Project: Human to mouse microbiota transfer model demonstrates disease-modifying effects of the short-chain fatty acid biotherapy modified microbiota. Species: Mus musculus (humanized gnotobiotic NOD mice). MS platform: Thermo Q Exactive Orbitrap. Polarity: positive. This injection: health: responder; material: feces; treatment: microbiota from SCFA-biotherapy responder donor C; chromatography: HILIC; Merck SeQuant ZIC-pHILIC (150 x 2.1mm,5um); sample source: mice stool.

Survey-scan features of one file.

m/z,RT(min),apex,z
584.3264,3.57,1.0e6,-
546.3404,3.57,9.9e5,-
428.2151,3.57,9.4e5,-
199.1699,3.58,1.9e6,-
282.2796,3.58,1.3e6,-
255.2324,3.58,1.1e6,-
161.1329,3.58,9.2e5,-
235.1698,3.60,3.4e6,-
946.5285,3.60,2.8e6,-
401.3423,3.60,2.3e6,-
317.2883,3.60,2.0e6,-
514.2917,3.60,1.7e6,-
658.4120,3.60,1.4e6,-
269.2118,3.60,1.4e6,-
259.2059,3.60,1.1e6,-
387.2928,3.60,1.0e6,-
175.1486,3.60,9.8e5,-
368.2802,3.60,9.2e5,-
397.3476,3.60,9.2e5,-
311.2220,3.61,3.5e6,-
527.3204,3.61,2.5e6,-
352.2565,3.61,2.0e6,-
325.2376,3.61,1.6e6,-
346.2589,3.61,1.1e6,-
429.3402,3.61,9.9e5,-
317.2111,3.61,9.3e5,-
545.3354,3.63,2.3e6,-
253.1804,3.63,1.0e6,-
455.3160,3.63,1.0e6,-
243.2110,3.63,9.5e5,-
503.9894,3.64,1.0e6,-
524.2749,3.64,9.4e5,-
415.2118,3.66,2.8e6,-
543.2823,3.66,2.0e6,-
384.1845,3.66,1.2e6,-
223.0970,3.66,1.1e6,-
494.3532,3.66,1.1e6,-
450.2949,3.66,9.5e5,-
476.3412,3.66,9.2e5,-
569.3387,3.67,4.1e6,-
261.2218,3.67,3.3e6,-
295.1915,3.67,2.4e6,-
401.2677,3.67,1.8e6,-
149.0237,3.67,1.8e6,-
450.3584,3.67,1.2e6,-
746.4645,3.67,1.2e6,-
478.3561,3.67,1.2e6,-
322.2747,3.67,1.2e6,-
415.3229,3.67,9.4e5,-
437.3064,3.67,9.2e5,-
702.4043,3.69,4.6e6,-
501.3079,3.69,1.8e6,-
173.1178,3.69,1.4e6,-
474.3015,3.69,1.4e6,-
473.3278,3.69,1.4e6,-
405.3009,3.69,1.3e6,-
680.9259,3.69,1.2e6,-
289.2534,3.69,1.2e6,-
364.1581,3.69,1.2e6,-
458.2288,3.69,1.1e6,-
602.3088,3.69,1.1e6,-
189.1280,3.69,9.5e5,-
121.1015,3.69,9.3e5,-
488.2401,3.70,1.9e6,-
367.2481,3.70,1.9e6,-
724.4508,3.70,1.6e6,-
592.3722,3.70,1.4e6,-
660.5045,3.70,1.2e6,-
555.2838,3.70,1.2e6,-
223.1699,3.70,1.2e6,-
236.1134,3.72,3.9e6,-
547.3503,3.72,3.8e6,-
159.0656,3.72,1.1e6,-
262.2252,3.72,9.2e5,-
334.2962,3.73,2.0e6,-
636.4001,3.73,1.3e6,-
498.2847,3.75,3.7e6,-
703.4099,3.75,2.3e6,-
647.5105,3.75,1.9e6,-
318.2732,3.75,1.7e6,-
313.2013,3.75,1.6e6,-
492.2989,3.75,1.5e6,-
879.3812,3.75,1.4e6,-
552.4015,3.75,9.7e5,-
269.2304,3.75,9.4e5,-
344.2427,3.75,9.3e5,-
313.2382,3.76,4.5e6,1
557.2973,3.76,2.9e6,-
275.2010,3.76,2.3e6,-
337.2379,3.76,2.1e6,-
459.3478,3.76,1.9e6,-
277.1807,3.76,1.9e6,-
123.1171,3.76,1.2e6,-
327.2898,3.76,9.9e5,-
548.2972,3.76,9.4e5,-
147.1172,3.76,9.2e5,-
433.2418,3.78,2.4e6,-
548.3527,3.78,1.6e6,-
460.2443,3.78,1.4e6,-
558.4006,3.78,1.0e6,-
